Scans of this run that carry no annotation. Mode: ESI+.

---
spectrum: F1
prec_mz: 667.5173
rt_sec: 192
mz_array: [245.2271, 263.2372, 281.2479, 299.2581, 317.2691, 327.2208, 327.2909, 341.2350, 351.3079, 359.2470, 369.2867, 383.2798, 401.2949, 443.2644, 443.3344, 561.4829, 579.5002, 597.5093, 607.4981, 614.4520, 614.4813, 667.5193]
intensity_array: [10, 13, 25, 59, 50, 16, 17, 66, 92, 34, 48, 21, 20, 16, 19, 15, 19, 22, 38, 10, 14, 100]

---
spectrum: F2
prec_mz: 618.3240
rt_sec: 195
mz_array: [166.0223, 219.1744, 384.1897, 573.4490, 602.3555, 602.4849, 618.3311]
intensity_array: [2, 4, 4, 17, 100, 12, 59]

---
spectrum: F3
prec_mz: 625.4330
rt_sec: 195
mz_array: [165.0921, 219.1745, 337.2344, 384.1947, 432.3910, 573.4484, 602.3555, 602.4833, 618.1894, 618.3293, 618.4779, 625.4316]
intensity_array: [1, 2, 1, 1, 1, 8, 47, 6, 3, 69, 10, 100]

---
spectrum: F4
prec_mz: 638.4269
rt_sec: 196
mz_array: [59.0628, 219.1729, 384.1826, 573.4495, 593.3557, 602.3554, 602.4813, 618.1824, 618.3295, 618.4800, 625.4302, 638.4258]
intensity_array: [29, 1, 1, 3, 1, 21, 2, 1, 29, 5, 100, 51]

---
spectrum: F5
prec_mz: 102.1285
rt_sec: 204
mz_array: [53.0048, 58.0695, 60.0469, 60.0834, 60.0927, 84.0836, 102.1297]
intensity_array: [3, 4, 100, 21, 4, 2, 20]

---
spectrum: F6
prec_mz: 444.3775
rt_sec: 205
mz_array: [59.0627, 121.0279, 149.0226, 167.0344, 191.0717, 209.0792, 236.1631, 250.1759, 279.1592, 311.1057, 327.0758, 327.2894, 356.2874, 356.3005, 356.3175, 390.0317, 391.2847, 408.3069]
intensity_array: [11, 2, 100, 15, 7, 3, 1, 2, 7, 2, 4, 5, 8, 7, 1, 2, 9, 1]

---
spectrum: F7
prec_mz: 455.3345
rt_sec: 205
mz_array: [149.0224, 167.0324, 191.0692, 209.0788, 236.1623, 250.1772, 266.1795, 279.1597, 327.0751, 327.2932, 342.2406, 356.2895, 391.2851, 408.3132, 408.3739, 414.2706, 414.2885, 444.2766, 444.3093, 444.3682, 444.4149, 455.3355]
intensity_array: [100, 20, 7, 7, 4, 3, 3, 10, 12, 4, 6, 23, 35, 8, 2, 9, 3, 2, 2, 3, 3, 75]

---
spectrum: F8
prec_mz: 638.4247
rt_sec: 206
mz_array: [59.0623, 149.0235, 167.0315, 209.0770, 219.1742, 220.1776, 221.1819, 250.1826, 353.1898, 354.1925, 356.2888, 391.2830, 414.2682, 455.3321, 528.4844, 546.4980, 581.4634, 582.2480, 582.2869, 599.4047, 599.4604, 638.4198]
intensity_array: [13, 3, 4, 3, 7, 7, 3, 3, 3, 4, 6, 14, 13, 55, 4, 7, 3, 4, 7, 7, 100, 8]

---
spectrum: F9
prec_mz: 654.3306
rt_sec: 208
mz_array: [284.2950, 301.1412, 353.1864, 367.2815, 393.0861, 413.2656, 525.1818, 581.2640, 637.3156, 654.3328]
intensity_array: [2, 1, 3, 1, 2, 20, 1, 7, 100, 24]

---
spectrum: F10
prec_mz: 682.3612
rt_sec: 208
mz_array: [353.1857, 413.2658, 581.2773, 637.3148, 654.3333, 659.2907, 677.2944, 682.3649]
intensity_array: [3, 2, 7, 100, 12, 41, 3, 54]

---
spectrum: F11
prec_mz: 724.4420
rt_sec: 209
mz_array: [88.1122, 353.1901, 413.2659, 525.2151, 531.2695, 581.2489, 581.2810, 637.3145, 654.3334, 659.2930, 665.3416, 677.2946, 680.1900, 682.3646, 719.3422, 724.4397]
intensity_array: [5, 3, 2, 3, 1, 2, 6, 100, 10, 29, 2, 2, 1, 89, 2, 43]

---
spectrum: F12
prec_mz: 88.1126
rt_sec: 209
mz_array: [53.0081, 68.0526, 70.0681, 88.1127]
intensity_array: [14, 3, 12, 100]

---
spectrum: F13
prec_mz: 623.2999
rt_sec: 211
mz_array: [59.0620, 159.1150, 184.0727, 195.0171, 195.0540, 209.0775, 219.0581, 219.0886, 237.0667, 237.0999, 279.0917, 279.1161, 279.1517, 279.2525, 313.1776, 363.1476, 363.2377, 363.2543, 408.3278, 425.3204, 552.3979, 623.2963]
intensity_array: [19, 2, 27, 3, 2, 4, 10, 2, 12, 8, 21, 2, 2, 2, 4, 4, 4, 15, 3, 63, 100, 44]

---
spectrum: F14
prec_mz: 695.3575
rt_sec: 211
mz_array: [59.0624, 184.0699, 219.0560, 219.0834, 237.0614, 279.0958, 279.1226, 279.1502, 363.1516, 363.2527, 425.1790, 425.3207, 425.3642, 534.4014, 552.3973, 552.4831, 580.5317, 623.2948, 623.3963, 623.4786, 623.5264, 695.3591]
intensity_array: [32, 9, 3, 1, 2, 10, 2, 4, 2, 6, 1, 18, 4, 3, 40, 1, 6, 24, 7, 3, 10, 100]

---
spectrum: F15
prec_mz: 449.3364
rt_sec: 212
mz_array: [58.8930, 59.0625, 60.0537, 149.0225, 167.0329, 184.0684, 191.0678, 209.0803, 279.1606, 391.2828, 436.3411, 449.3379]
intensity_array: [2, 100, 1, 88, 19, 1, 9, 13, 22, 93, 62, 20]

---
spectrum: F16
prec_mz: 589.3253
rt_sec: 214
mz_array: [59.0628, 119.0854, 133.0640, 251.0430, 263.1280, 307.1165, 363.1666, 391.2821, 397.1994, 411.1779, 419.2357, 436.3392, 449.3342, 475.2995, 478.3890, 492.4045, 531.2731, 559.4701, 576.3297, 576.4659, 576.4966, 589.3238]
intensity_array: [40, 5, 9, 4, 8, 7, 7, 15, 20, 9, 3, 15, 12, 8, 25, 17, 100, 6, 70, 10, 7, 65]

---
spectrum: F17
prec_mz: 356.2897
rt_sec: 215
mz_array: [59.0635, 147.1127, 149.0237, 161.1028, 191.0631, 205.0843, 209.0800, 225.9509, 233.1418, 253.1306, 253.1859, 257.2670, 268.1449, 271.1182, 297.2829, 313.1523, 313.1798, 313.2058, 321.3033, 339.3212, 348.8703, 356.2894]
intensity_array: [26, 8, 57, 10, 16, 5, 15, 5, 10, 40, 8, 21, 11, 11, 5, 29, 11, 9, 12, 15, 9, 100]

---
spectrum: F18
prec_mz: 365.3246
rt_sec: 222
mz_array: [137.1339, 267.2772, 285.2708, 299.3141, 320.2955, 340.1941, 341.2997, 341.3166, 359.3144, 365.3217]
intensity_array: [4, 17, 9, 3, 13, 2, 43, 12, 18, 100]

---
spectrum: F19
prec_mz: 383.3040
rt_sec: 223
mz_array: [249.2573, 267.2669, 285.2776, 341.1779, 341.3030, 359.3146, 365.3237, 376.3413, 383.3020]
intensity_array: [1, 20, 5, 2, 100, 47, 12, 7, 10]

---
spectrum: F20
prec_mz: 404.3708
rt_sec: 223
mz_array: [149.0226, 163.0396, 167.0338, 184.0729, 191.0688, 209.0791, 267.2724, 279.1585, 327.3258, 341.2505, 341.3021, 359.3145, 365.3281, 376.3445, 383.3106, 383.3335, 391.2834, 397.2708, 397.2926, 397.3285, 404.3736]
intensity_array: [100, 1, 11, 4, 8, 7, 4, 11, 1, 2, 25, 3, 5, 5, 1, 2, 27, 1, 1, 2, 1]

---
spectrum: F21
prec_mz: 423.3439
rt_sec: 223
mz_array: [149.0221, 167.0302, 184.0749, 191.0700, 209.0816, 267.2704, 279.1595, 279.1796, 341.3042, 359.3123, 365.3276, 369.3160, 383.2865, 383.3237, 383.3423, 390.0623, 391.2822, 397.2663, 404.3661, 423.3426]
intensity_array: [100, 13, 2, 13, 13, 2, 15, 3, 31, 10, 9, 2, 1, 14, 4, 3, 46, 6, 17, 16]

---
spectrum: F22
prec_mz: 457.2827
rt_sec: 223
mz_array: [149.0222, 167.0332, 191.0695, 209.0806, 261.1529, 279.1566, 341.2381, 341.3043, 359.2456, 359.3160, 365.3182, 391.2841, 397.2697, 397.2943, 397.3362, 404.3807, 415.3036, 419.3719, 423.3458, 436.3430, 436.3761, 457.2792]
intensity_array: [100, 23, 9, 13, 2, 15, 12, 19, 8, 13, 3, 80, 9, 3, 2, 2, 3, 2, 16, 61, 3, 15]

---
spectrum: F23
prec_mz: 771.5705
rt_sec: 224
mz_array: [149.0235, 167.0323, 184.0714, 191.0719, 209.0805, 279.1580, 301.1411, 341.2357, 341.3041, 359.2479, 359.3164, 381.2963, 383.2832, 391.2828, 397.2765, 413.2653, 423.3415, 436.3397, 457.2835, 457.3600, 753.5266, 771.5776]
intensity_array: [9, 2, 1, 1, 3, 3, 2, 5, 4, 3, 2, 3, 1, 20, 2, 100, 6, 17, 6, 2, 2, 14]

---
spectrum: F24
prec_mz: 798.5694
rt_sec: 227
mz_array: [149.0227, 167.0334, 184.0727, 261.1479, 279.1592, 301.1408, 391.2843, 413.2656, 762.5375, 780.5521, 798.5653]
intensity_array: [20, 7, 16, 2, 8, 4, 100, 91, 4, 65, 32]

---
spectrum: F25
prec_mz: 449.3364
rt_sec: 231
mz_array: [59.0626, 149.0231, 177.0067, 177.0426, 195.0166, 195.0537, 200.0588, 219.0561, 219.0906, 237.0653, 237.1002, 279.0931, 279.1486, 449.3367]
intensity_array: [100, 6, 2, 4, 7, 3, 1, 12, 3, 6, 2, 24, 4, 28]

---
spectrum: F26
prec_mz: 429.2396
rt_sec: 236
mz_array: [319.2989, 336.3277, 336.3479, 380.1604, 381.2968, 381.3833, 429.2384]
intensity_array: [3, 3, 1, 1, 100, 10, 17]

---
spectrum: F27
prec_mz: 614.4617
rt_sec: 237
mz_array: [133.0640, 177.0903, 317.2728, 319.3014, 336.3163, 381.2961, 381.3800, 384.3281, 415.2341, 429.2070, 429.2370, 429.2715, 429.3201, 429.3713, 429.3965, 614.4577]
intensity_array: [5, 30, 1, 1, 1, 100, 8, 2, 4, 2, 23, 2, 5, 1, 2, 44]

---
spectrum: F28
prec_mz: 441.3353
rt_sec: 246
mz_array: [133.1038, 147.1223, 149.1354, 153.1260, 175.1446, 184.0711, 219.0578, 240.1398, 254.2483, 279.0949, 301.2905, 304.2964, 307.2827, 319.2986, 324.2144, 324.2792, 324.3252, 336.1485, 336.1812, 336.2063, 336.3246, 441.3312]
intensity_array: [6, 7, 10, 5, 5, 5, 6, 7, 4, 8, 13, 10, 4, 52, 5, 9, 100, 8, 5, 13, 99, 72]

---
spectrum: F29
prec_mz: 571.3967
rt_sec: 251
mz_array: [177.0905, 256.2620, 309.2260, 326.1885, 326.2119, 326.3405, 413.2651, 529.2684, 571.3944]
intensity_array: [5, 11, 5, 2, 2, 100, 2, 2, 90]

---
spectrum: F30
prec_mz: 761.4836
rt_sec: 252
mz_array: [179.1045, 184.0726, 185.0771, 219.1736, 256.2634, 326.3408, 364.2607, 413.2643, 414.2686, 436.3383, 571.2508, 571.3965, 597.4867, 720.4739, 738.5107, 743.5377, 744.4493, 756.4428, 756.5521, 761.4817]
intensity_array: [4, 28, 2, 52, 2, 29, 1, 8, 2, 2, 2, 66, 4, 2, 6, 6, 1, 1, 100, 38]

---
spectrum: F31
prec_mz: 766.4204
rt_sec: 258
mz_array: [133.0640, 156.1389, 174.1487, 177.0903, 184.0721, 297.2798, 326.3438, 327.1737, 327.1888, 350.3380, 430.2458, 430.3247, 430.3872, 526.4111, 766.4189]
intensity_array: [2, 1, 3, 16, 1, 11, 4, 3, 1, 7, 4, 1, 67, 18, 100]

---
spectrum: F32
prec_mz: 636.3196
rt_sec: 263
mz_array: [533.2155, 563.2293, 589.2816, 619.2923, 636.3204]
intensity_array: [2, 4, 12, 100, 11]

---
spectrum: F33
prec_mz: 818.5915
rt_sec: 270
mz_array: [184.0722, 338.3409, 613.4763, 635.4631, 675.6714, 718.4918, 737.4650, 756.5481, 759.4543, 778.5333, 796.5433, 800.5750, 818.5848]
intensity_array: [22, 2, 11, 2, 3, 1, 17, 5, 2, 51, 100, 6, 59]

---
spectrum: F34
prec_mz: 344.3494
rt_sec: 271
mz_array: [135.1158, 136.1201, 149.1318, 150.1359, 152.0598, 153.0645, 233.0354, 249.2520, 303.3064, 305.3105, 321.2571, 321.3164, 323.3215, 327.0802, 340.3464, 344.3499]
intensity_array: [2, 4, 4, 2, 2, 1, 1, 2, 2, 5, 3, 23, 9, 11, 78, 100]

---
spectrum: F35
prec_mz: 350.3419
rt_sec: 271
mz_array: [139.1149, 199.1859, 303.2948, 305.3068, 321.3173, 323.3185, 327.0731, 340.3478, 340.3783, 344.3489, 350.3405]
intensity_array: [1, 3, 2, 2, 8, 4, 8, 44, 2, 100, 23]

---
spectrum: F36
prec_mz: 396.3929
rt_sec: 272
mz_array: [59.0629, 340.3478, 344.3495, 350.3402, 360.3232, 396.3912]
intensity_array: [25, 4, 10, 4, 100, 2]

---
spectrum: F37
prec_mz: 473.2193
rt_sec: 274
mz_array: [147.0201, 147.1170, 149.1329, 159.0207, 163.1470, 165.0307, 210.9911, 229.0023, 282.2772, 296.3318, 303.3047, 305.0343, 321.3152, 338.3421, 361.0963, 413.2669, 417.1594, 473.2210]
intensity_array: [5, 3, 1, 1, 1, 6, 2, 2, 1, 1, 8, 2, 14, 100, 4, 3, 48, 20]

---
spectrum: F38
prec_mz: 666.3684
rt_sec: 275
mz_array: [147.0202, 165.0311, 223.0517, 229.0007, 271.2066, 279.1144, 303.3038, 305.0338, 321.3152, 335.1753, 338.3416, 361.0980, 413.2664, 417.1587, 433.1539, 453.1201, 473.2212, 473.3289, 509.1864, 565.2460, 621.3101, 666.3682]
intensity_array: [1, 2, 1, 1, 1, 1, 1, 1, 1, 2, 12, 3, 1, 31, 2, 2, 12, 1, 7, 5, 65, 100]

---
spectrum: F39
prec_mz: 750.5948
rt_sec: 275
mz_array: [184.0729, 301.1396, 360.3235, 413.2654, 621.3086, 666.3675, 673.5256, 750.5968]
intensity_array: [23, 2, 2, 100, 7, 9, 85, 13]

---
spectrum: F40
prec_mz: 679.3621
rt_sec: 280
mz_array: [59.0632, 509.1829, 565.2493, 621.3108, 643.2917, 659.2642, 677.1928, 679.3629]
intensity_array: [12, 1, 1, 2, 47, 7, 1, 100]

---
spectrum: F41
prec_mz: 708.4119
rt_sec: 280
mz_array: [88.1136, 621.3059, 643.2915, 659.2635, 679.3622, 708.4135]
intensity_array: [19, 1, 17, 3, 59, 100]

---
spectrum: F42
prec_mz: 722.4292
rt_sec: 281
mz_array: [102.1286, 509.1842, 621.3097, 643.2924, 659.2642, 679.3618, 708.4143, 722.4297]
intensity_array: [15, 1, 10, 9, 1, 32, 100, 73]

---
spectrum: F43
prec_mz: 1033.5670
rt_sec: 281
mz_array: [413.2670, 509.1846, 621.3081, 643.2916, 679.3629, 708.4140, 722.4285, 1033.5692]
intensity_array: [24, 1, 16, 41, 19, 58, 100, 42]

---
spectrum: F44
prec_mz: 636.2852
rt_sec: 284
mz_array: [219.1740, 509.1806, 565.2495, 619.2639, 619.2935, 621.3035, 621.3295]
intensity_array: [91, 22, 27, 4, 69, 100, 10]

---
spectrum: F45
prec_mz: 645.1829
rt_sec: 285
mz_array: [223.0511, 224.0540, 272.2082, 280.1153, 281.1187, 336.1812, 337.1824, 454.1241, 455.1261, 456.1281, 510.1874, 511.1895, 512.1925, 566.2482, 567.2521, 568.2533, 571.2450, 572.2448, 623.3122, 624.3166, 641.3435]
intensity_array: [1, 1, 1, 1, 1, 1, 1, 1, 3, 3, 2, 11, 14, 1, 5, 14, 1, 1, 5, 100, 13]

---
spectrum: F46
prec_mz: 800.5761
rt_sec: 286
mz_array: [184.0733, 185.0757, 645.2972, 782.5648, 800.5758]
intensity_array: [20, 1, 3, 100, 61]

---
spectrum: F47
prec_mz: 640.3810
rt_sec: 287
mz_array: [223.0513, 224.0548, 271.2049, 272.2088, 273.2116, 279.1141, 280.1176, 281.1201, 335.1765, 336.1801, 337.1828, 453.1215, 454.1255, 455.1281, 509.1836, 510.1880, 511.1909, 566.2497, 567.2533, 621.3179, 622.3127, 623.3139]
intensity_array: [2, 2, 1, 2, 1, 2, 2, 1, 2, 3, 2, 1, 4, 5, 2, 13, 24, 6, 23, 1, 6, 100]

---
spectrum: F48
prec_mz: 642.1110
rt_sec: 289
mz_array: [223.0512, 224.0546, 272.2078, 279.1143, 280.1164, 336.1801, 337.1830, 454.1252, 455.1269, 510.1880, 511.1901, 512.1920, 513.1952, 566.2483, 567.2521, 568.2561, 569.2580, 571.2473, 623.3147, 624.3181, 625.3206, 640.3402]
intensity_array: [5, 4, 3, 4, 5, 4, 4, 8, 11, 20, 39, 9, 9, 5, 23, 5, 9, 4, 100, 14, 85, 6]

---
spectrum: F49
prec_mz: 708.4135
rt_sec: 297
mz_array: [88.1135, 679.3621, 706.1439, 708.4136]
intensity_array: [12, 16, 1, 100]

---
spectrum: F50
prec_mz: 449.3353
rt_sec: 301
mz_array: [59.0628, 135.1142, 139.0745, 149.0236, 163.1486, 165.0913, 167.0331, 191.0701, 275.1664, 279.1587, 289.2876, 307.2950, 333.2601, 354.3796, 391.2829, 413.2631, 417.3693, 419.3115, 427.3524, 436.3405, 445.3640, 449.3309]
intensity_array: [100, 6, 15, 28, 5, 7, 6, 6, 6, 11, 9, 13, 6, 13, 49, 71, 7, 14, 8, 27, 58, 13]

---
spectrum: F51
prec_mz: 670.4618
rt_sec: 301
mz_array: [139.0752, 139.0857, 149.0235, 165.0876, 167.0355, 209.0829, 279.1580, 289.2947, 307.2972, 354.3741, 391.2844, 413.2664, 419.3238, 427.3580, 436.3389, 436.3628, 445.3644, 449.3376, 505.3417, 625.4099, 653.4767, 670.4602]
intensity_array: [9, 5, 23, 7, 9, 7, 11, 10, 12, 32, 79, 100, 30, 6, 29, 11, 67, 25, 5, 6, 6, 15]

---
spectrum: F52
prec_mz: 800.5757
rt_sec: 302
mz_array: [184.0736, 185.0770, 766.5719, 780.5526, 782.5669, 784.5790, 798.5628, 800.5772]
intensity_array: [50, 1, 2, 94, 99, 3, 56, 100]

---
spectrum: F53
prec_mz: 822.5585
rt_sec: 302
mz_array: [184.0731, 485.3575, 637.4803, 639.4951, 761.4725, 763.4814, 780.0236, 780.5519, 782.5668, 784.5843, 798.5633, 800.5773, 804.5537, 820.4811, 820.5459, 822.5612]
intensity_array: [15, 1, 16, 4, 27, 7, 1, 26, 72, 1, 15, 50, 25, 3, 90, 100]

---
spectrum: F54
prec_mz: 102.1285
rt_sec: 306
mz_array: [53.0036, 57.0717, 58.0664, 60.0465, 60.0826, 102.1278]
intensity_array: [2, 2, 6, 100, 43, 64]

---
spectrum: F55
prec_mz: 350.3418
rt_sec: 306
mz_array: [121.0787, 149.0231, 151.8568, 168.1362, 171.0383, 177.0051, 177.0423, 195.0166, 195.0561, 219.0562, 219.0924, 237.0681, 279.0907, 350.3387]
intensity_array: [5, 78, 9, 9, 9, 29, 49, 91, 29, 68, 14, 18, 100, 87]

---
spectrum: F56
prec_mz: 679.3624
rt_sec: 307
mz_array: [59.0629, 184.0728, 219.0584, 279.0943, 350.3401, 393.3080, 428.3870, 446.3736, 446.4002, 478.3896, 657.5300, 675.3658, 675.4172, 675.4623, 675.5411, 679.3615]
intensity_array: [14, 77, 1, 2, 4, 2, 6, 4, 2, 7, 1, 1, 3, 2, 100, 44]

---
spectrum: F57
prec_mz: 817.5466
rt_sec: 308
mz_array: [163.1115, 179.1048, 184.0727, 219.1744, 428.3872, 446.3763, 478.3828, 576.2661, 623.4979, 632.3209, 632.3442, 675.5386, 679.3621, 679.4872, 688.3993, 717.5541, 723.4871, 744.4597, 758.5690, 764.5544, 782.5687, 817.5529]
intensity_array: [3, 3, 61, 9, 5, 2, 3, 3, 3, 5, 3, 74, 49, 3, 13, 25, 2, 7, 52, 57, 100, 38]

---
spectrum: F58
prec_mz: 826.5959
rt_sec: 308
mz_array: [184.0731, 219.1741, 391.2827, 436.3426, 549.4836, 576.2704, 632.3306, 675.5406, 679.3617, 688.3940, 717.5515, 744.4587, 758.5665, 764.5560, 782.5660, 800.5156, 808.5836, 817.5475, 826.5925]
intensity_array: [36, 3, 1, 3, 3, 1, 2, 13, 10, 5, 5, 2, 13, 15, 21, 1, 100, 14, 88]

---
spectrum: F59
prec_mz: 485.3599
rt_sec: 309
mz_array: [149.0931, 165.0897, 177.0904, 191.1418, 233.1532, 247.1697, 275.2003, 289.2150, 303.2306, 345.2778, 373.3078, 383.3641, 385.3766, 387.3582, 401.3757, 403.3493, 411.3582, 429.3714, 433.3985, 443.3845, 461.3971, 485.3587]
intensity_array: [2, 2, 8, 2, 1, 1, 2, 1, 2, 1, 2, 2, 2, 3, 3, 2, 3, 36, 1, 2, 78, 100]

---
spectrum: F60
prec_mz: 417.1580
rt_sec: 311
mz_array: [121.0283, 149.0233, 167.0341, 191.0702, 209.0808, 279.1583, 352.3560, 391.2832, 417.1570]
intensity_array: [2, 100, 12, 3, 4, 5, 5, 14, 1]

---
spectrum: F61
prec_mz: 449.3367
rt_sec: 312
mz_array: [59.0625, 59.0829, 149.0234, 167.0338, 191.0716, 209.0800, 258.0432, 261.1547, 279.1574, 334.2115, 348.2478, 351.2401, 352.3571, 366.2578, 373.2650, 377.7750, 386.2656, 387.2775, 391.2867, 392.4341, 417.1579, 449.3376]
intensity_array: [100, 3, 87, 21, 6, 13, 4, 5, 15, 5, 3, 4, 8, 4, 3, 3, 3, 4, 25, 5, 11, 19]

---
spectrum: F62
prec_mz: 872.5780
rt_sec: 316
mz_array: [184.0719, 641.5088, 665.5085, 689.5063, 765.5000, 789.5005, 806.5652, 813.5013, 820.5438, 824.5750, 830.5684, 848.5748, 872.5770]
intensity_array: [1, 3, 15, 3, 7, 22, 12, 5, 2, 36, 3, 100, 36]

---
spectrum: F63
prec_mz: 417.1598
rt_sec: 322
mz_array: [57.0701, 147.1225, 149.0227, 167.0328, 189.0239, 191.0675, 209.0805, 223.0493, 279.1590, 301.1381, 352.3560, 391.2816, 413.2632, 413.2940, 413.4221, 417.1548]
intensity_array: [2, 4, 100, 20, 4, 9, 11, 2, 11, 6, 29, 33, 83, 2, 2, 15]

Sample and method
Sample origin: Homo sapiens
Material: plasma
Data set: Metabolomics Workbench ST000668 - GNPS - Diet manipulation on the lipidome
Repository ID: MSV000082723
